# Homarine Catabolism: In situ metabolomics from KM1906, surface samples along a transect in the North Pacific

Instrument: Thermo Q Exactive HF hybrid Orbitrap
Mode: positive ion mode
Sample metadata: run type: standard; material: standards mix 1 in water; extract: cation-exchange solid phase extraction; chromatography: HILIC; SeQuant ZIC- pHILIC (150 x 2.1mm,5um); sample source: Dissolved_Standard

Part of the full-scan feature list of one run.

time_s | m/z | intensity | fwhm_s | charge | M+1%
651 | 171.017 | 5.3e4 | 22 | - | -
651 | 252.144 | 4.7e4 | 12 | - | -
651 | 140.986 | 4.4e4 | 27 | - | -
651 | 209.154 | 4.2e4 | 51 | - | -
651 | 201.076 | 3.6e4 | 6 | - | -
651 | 294.952 | 3.6e4 | 11 | - | -
651 | 148.083 | 3.4e4 | 9 | - | -
651 | 245.194 | 2.9e4 | 7 | - | -
651 | 216.980 | 2.6e4 | 9 | - | -
651 | 162.951 | 4.5e4 | 13 | - | -
651 | 74.024 | 4.2e4 | 16 | - | -
651 | 148.056 | 3.8e4 | 12 | - | -
651 | 112.076 | 2.8e4 | 7 | - | -
651 | 227.212 | 2.4e4 | 9 | - | -
652 | 364.092 | 4.5e4 | 24 | - | -
652 | 239.128 | 3.6e4 | 13 | - | -
653 | 148.074 | 1.1e5 | 24 | - | -
653 | 151.048 | 1.0e5 | 23 | - | -
653 | 185.033 | 6.0e4 | 21 | - | -
653 | 97.005 | 5.5e4 | 27 | - | -
653 | 126.074 | 5.1e4 | 12 | - | -
654 | 60.058 | 1.2e5 | 16 | - | -
655 | 116.035 | 1.1e5 | 33 | - | -
655 | 61.049 | 5.7e4 | 13 | - | -
655 | 185.081 | 4.4e4 | 6 | - | -
655 | 227.184 | 4.3e4 | 6 | - | -
656 | 95.019 | 6.1e4 | 32 | - | -
656 | 158.986 | 5.8e4 | 26 | - | -
656 | 157.074 | 5.8e4 | 9 | - | -
656 | 175.067 | 4.5e4 | 20 | - | -
657 | 97.065 | 6.4e4 | 26 | - | -
657 | 132.471 | 4.9e4 | 7 | - | -
657 | 208.128 | 4.1e4 | 66 | - | -
658 | 155.071 | 5.0e4 | 12 | - | -
658 | 107.071 | 4.3e4 | 50 | - | -
659 | 191.041 | 8.9e4 | 21 | - | -
659 | 115.051 | 7.5e4 | 19 | - | -
659 | 232.100 | 7.1e4 | 18 | - | -
659 | 482.170 | 5.9e4 | 8 | - | -
660 | 274.060 | 9.2e4 | 18 | - | -
660 | 222.950 | 4.7e4 | 14 | - | -
660 | 167.093 | 9.2e4 | 33 | - | -
660 | 332.147 | 8.6e4 | 14 | - | -
660 | 170.062 | 6.8e4 | 18 | - | -
660 | 216.096 | 4.4e4 | 25 | - | -
660 | 360.150 | 4.4e4 | 45 | - | -
661 | 440.111 | 1.1e5 | 9 | - | -
661 | 191.092 | 8.2e4 | 13 | - | -
661 | 233.095 | 7.4e4 | 16 | - | -
661 | 294.155 | 5.8e4 | 15 | - | -
661 | 210.930 | 5.1e4 | 14 | - | -
662 | 184.090 | 8.2e4 | 22 | - | -
662 | 166.050 | 6.6e4 | 15 | - | -
663 | 361.166 | 9.1e4 | 13 | - | -
663 | 261.102 | 8.5e4 | 23 | - | -
663 | 131.684 | 8.5e4 | 15 | - | -
663 | 368.064 | 7.0e4 | 23 | - | -
663 | 115.070 | 5.2e4 | 5 | - | -
664 | 509.181 | 9.6e4 | 7 | - | -
664 | 215.088 | 6.6e4 | 17 | - | -
664 | 368.098 | 5.2e4 | 13 | - | -
664 | 333.044 | 5.1e4 | 7 | - | -
665 | 227.252 | 9.1e4 | 20 | - | -
665 | 224.014 | 7.6e4 | 12 | - | -
665 | 129.066 | 7.6e4 | 40 | - | -
665 | 462.043 | 6.0e4 | 10 | - | -
666 | 574.167 | 1.2e5 | 13 | - | -
666 | 125.000 | 9.2e4 | 14 | - | -
666 | 111.092 | 6.5e4 | 9 | - | -
666 | 105.045 | 6.2e4 | 24 | - | -
666 | 384.066 | 5.7e4 | 10 | - | -
666 | 244.075 | 5.3e4 | 10 | - | -
666 | 123.964 | 4.6e4 | 9 | - | -
667 | 263.118 | 9.8e4 | 14 | - | -
667 | 173.043 | 7.9e4 | 13 | - | -
667 | 246.110 | 7.4e4 | 19 | - | -
667 | 221.019 | 6.6e4 | 14 | - | -
667 | 602.182 | 5.5e4 | 4 | - | -
667 | 253.253 | 5.4e4 | 16 | - | -
667 | 93.041 | 5.3e4 | 32 | - | -
668 | 246.091 | 1.2e5 | 13 | - | -
668 | 288.029 | 6.7e4 | 16 | - | -
668 | 98.024 | 6.1e4 | 7 | - | -
668 | 112.087 | 4.5e4 | 35 | - | -
668 | 311.996 | 1.1e5 | 18 | - | -
668 | 302.074 | 9.8e4 | 13 | - | -
668 | 255.091 | 8.4e4 | 23 | - | -
668 | 445.038 | 7.3e4 | 14 | - | -
668 | 259.148 | 6.3e4 | 13 | - | -
668 | 286.101 | 6.1e4 | 4 | - | -
668 | 382.130 | 4.9e4 | 56 | - | -
668 | 259.191 | 4.4e4 | 9 | - | -
669 | 351.087 | 9.8e4 | 23 | - | -
669 | 60.082 | 4.9e4 | 16 | - | -
669 | 340.349 | 4.3e4 | 5 | - | -
670 | 223.977 | 7.3e4 | 12 | - | -
670 | 229.073 | 5.4e4 | 8 | - | -
671 | 264.976 | 8.5e4 | 25 | - | -
671 | 107.071 | 4.7e4 | 11 | - | -
671 | 269.035 | 4.4e4 | 10 | - | -
